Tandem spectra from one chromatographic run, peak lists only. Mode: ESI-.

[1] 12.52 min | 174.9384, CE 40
strong (>30%): 78.9590 156.9461

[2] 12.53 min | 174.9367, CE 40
strong (>30%): 78.9590 156.9460

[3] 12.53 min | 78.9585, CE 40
strong (>30%): 78.9590

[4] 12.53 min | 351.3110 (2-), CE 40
strong (>30%): 156.9460 174.9566
medium (5-30%): 78.9589

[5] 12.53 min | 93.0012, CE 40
strong (>30%): 73.0115 74.9907 76.9876 93.0014
medium (5-30%): 65.0396

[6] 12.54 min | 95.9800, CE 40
strong (>30%): 77.9696 78.9590 95.9802
weak (<5%): 61.0158

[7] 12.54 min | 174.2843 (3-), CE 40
strong (>30%): 156.9459
medium (5-30%): 78.9590

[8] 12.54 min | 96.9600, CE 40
strong (>30%): 78.9590
medium (5-30%): 96.9601

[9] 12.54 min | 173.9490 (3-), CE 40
strong (>30%): 156.9460
medium (5-30%): 78.9590 88.0403

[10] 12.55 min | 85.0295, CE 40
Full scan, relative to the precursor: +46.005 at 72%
strong (>30%): 85.0294
medium (5-30%): 56.1608

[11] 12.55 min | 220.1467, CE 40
strong (>30%): 220.1469
medium (5-30%): 205.1233
weak (<5%): 55.0443 55.0469 112.8685 148.0530 190.1923 205.1446

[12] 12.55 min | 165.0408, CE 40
strong (>30%): 121.0294 149.0094
medium (5-30%): 74.9907 78.9590 79.9572 165.0410
weak (<5%): 91.0221 93.0012 93.0346 150.0320 156.9465

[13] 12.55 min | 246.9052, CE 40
strong (>30%): 246.9061
medium (5-30%): 78.9590
weak (<5%): 53.9246 228.8769

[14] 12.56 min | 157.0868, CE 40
strong (>30%): 78.9590

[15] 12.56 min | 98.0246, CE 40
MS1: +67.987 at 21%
strong (>30%): 98.0247
weak (<5%): 61.2946 78.2036

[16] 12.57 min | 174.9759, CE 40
strong (>30%): 78.9590 156.9460

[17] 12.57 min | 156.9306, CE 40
strong (>30%): 78.9590

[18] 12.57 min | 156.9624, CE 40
strong (>30%): 78.9590

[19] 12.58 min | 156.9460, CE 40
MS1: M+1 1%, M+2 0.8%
strong (>30%): 78.9590 156.9460

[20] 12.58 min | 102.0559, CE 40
strong (>30%): 73.0294 102.0558

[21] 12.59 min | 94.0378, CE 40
strong (>30%): 76.9700 94.0379
medium (5-30%): 66.0349 78.9590
weak (<5%): 66.0429 75.9902

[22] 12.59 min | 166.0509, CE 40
strong (>30%): 79.9573 166.0539
medium (5-30%): 68.9957 150.0093
weak (<5%): 78.9589 80.9653 121.0293 122.0330 136.0528 156.9460

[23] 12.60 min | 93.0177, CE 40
strong (>30%): 73.0116 74.9907 76.9876
medium (5-30%): 65.0395

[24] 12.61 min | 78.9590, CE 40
strong (>30%): 78.9590

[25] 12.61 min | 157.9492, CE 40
strong (>30%): 78.9590 157.9496
medium (5-30%): 79.9633
weak (<5%): 80.9631

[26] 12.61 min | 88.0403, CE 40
strong (>30%): 78.9590 80.9633 88.0403
medium (5-30%): 84.9096

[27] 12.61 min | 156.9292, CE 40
strong (>30%): 78.9590

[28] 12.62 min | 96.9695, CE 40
strong (>30%): 78.9590
medium (5-30%): 96.9696

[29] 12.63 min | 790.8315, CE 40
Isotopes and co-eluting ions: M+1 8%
strong (>30%): 156.9462 174.9567 350.9218
medium (5-30%): 78.9588 231.0544 304.2775
weak (<5%): 577.0834

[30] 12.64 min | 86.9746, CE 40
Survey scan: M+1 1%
strong (>30%): 78.9590

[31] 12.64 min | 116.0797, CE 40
strong (>30%): 99.9257
medium (5-30%): 116.0798
weak (<5%): 73.0295

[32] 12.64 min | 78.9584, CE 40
strong (>30%): 78.9589

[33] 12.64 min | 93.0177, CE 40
strong (>30%): 73.0115 74.9907 76.9875
medium (5-30%): 65.0395

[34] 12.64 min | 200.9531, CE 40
strong (>30%): 78.9590 156.9461 200.9530
medium (5-30%): 125.0972

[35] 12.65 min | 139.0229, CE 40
strong (>30%): 109.0249 139.0233
medium (5-30%): 62.9640 78.9591
weak (<5%): 61.0931 86.9108 94.9804 96.0375 110.9408

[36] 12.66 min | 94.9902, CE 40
strong (>30%): 76.9700 78.9590 94.9904

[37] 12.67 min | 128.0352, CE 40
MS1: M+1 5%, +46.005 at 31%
strong (>30%): 128.0352
weak (<5%): 54.1605 74.6060 79.3491 82.0296 107.7471

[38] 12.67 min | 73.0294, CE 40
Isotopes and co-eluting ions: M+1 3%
strong (>30%): 73.0294
weak (<5%): 72.9930

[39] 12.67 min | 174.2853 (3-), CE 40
strong (>30%): 156.9459
medium (5-30%): 78.9590

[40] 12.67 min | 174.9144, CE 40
strong (>30%): 78.9590 156.9461

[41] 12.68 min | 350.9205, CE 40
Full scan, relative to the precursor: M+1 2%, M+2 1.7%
strong (>30%): 156.9460 174.9566
medium (5-30%): 78.9589

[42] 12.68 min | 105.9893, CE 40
strong (>30%): 59.9963 78.9590
medium (5-30%): 105.9893
weak (<5%): 75.0536 78.0695 80.0572

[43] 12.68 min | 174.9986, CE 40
strong (>30%): 78.9590 156.9460

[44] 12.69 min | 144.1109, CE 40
strong (>30%): 99.9257 144.1110
medium (5-30%): 90.0239 101.0605 104.1163

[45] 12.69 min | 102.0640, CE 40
strong (>30%): 73.0294 102.0641
medium (5-30%): 100.0392

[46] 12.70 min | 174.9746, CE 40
strong (>30%): 78.9590 156.9460

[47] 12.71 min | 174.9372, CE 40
strong (>30%): 78.9590 156.9460

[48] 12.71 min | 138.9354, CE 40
strong (>30%): 62.9640 78.9591 109.0249 138.9354
medium (5-30%): 83.0137

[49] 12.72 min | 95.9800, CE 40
strong (>30%): 77.9695 78.9589 95.9801

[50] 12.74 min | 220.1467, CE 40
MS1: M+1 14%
strong (>30%): 220.1470
medium (5-30%): 148.0529 205.1234
weak (<5%): 55.0363 55.0443 58.0899 78.9590 152.0485

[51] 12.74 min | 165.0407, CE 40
strong (>30%): 121.0294 149.0094
medium (5-30%): 74.9906 79.9574 91.0219 165.0404
weak (<5%): 78.9588 93.0012 150.0319 156.9459

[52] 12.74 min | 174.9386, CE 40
strong (>30%): 78.9589 156.9460

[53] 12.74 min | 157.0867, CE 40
strong (>30%): 78.9590

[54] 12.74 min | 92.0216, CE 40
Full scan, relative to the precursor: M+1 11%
strong (>30%): 75.9901
medium (5-30%): 59.9671 60.9665 74.9907 75.9942 92.0211

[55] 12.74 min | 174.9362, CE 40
strong (>30%): 78.9590 156.9460

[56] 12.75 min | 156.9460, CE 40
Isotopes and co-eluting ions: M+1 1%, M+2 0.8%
strong (>30%): 78.9590 156.9460

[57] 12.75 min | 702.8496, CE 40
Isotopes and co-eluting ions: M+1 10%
strong (>30%): 156.9460 174.9566 350.9206
medium (5-30%): 78.9588

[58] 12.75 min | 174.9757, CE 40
strong (>30%): 78.9590 156.9460

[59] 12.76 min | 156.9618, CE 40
strong (>30%): 78.9590

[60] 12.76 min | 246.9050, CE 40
strong (>30%): 246.9057
medium (5-30%): 78.9588
weak (<5%): 228.8773

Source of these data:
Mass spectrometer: Thermo Q Exactive HF-X Orbitrap
Method: data-dependent MS/MS, negative mode
Run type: pooled QC
Sample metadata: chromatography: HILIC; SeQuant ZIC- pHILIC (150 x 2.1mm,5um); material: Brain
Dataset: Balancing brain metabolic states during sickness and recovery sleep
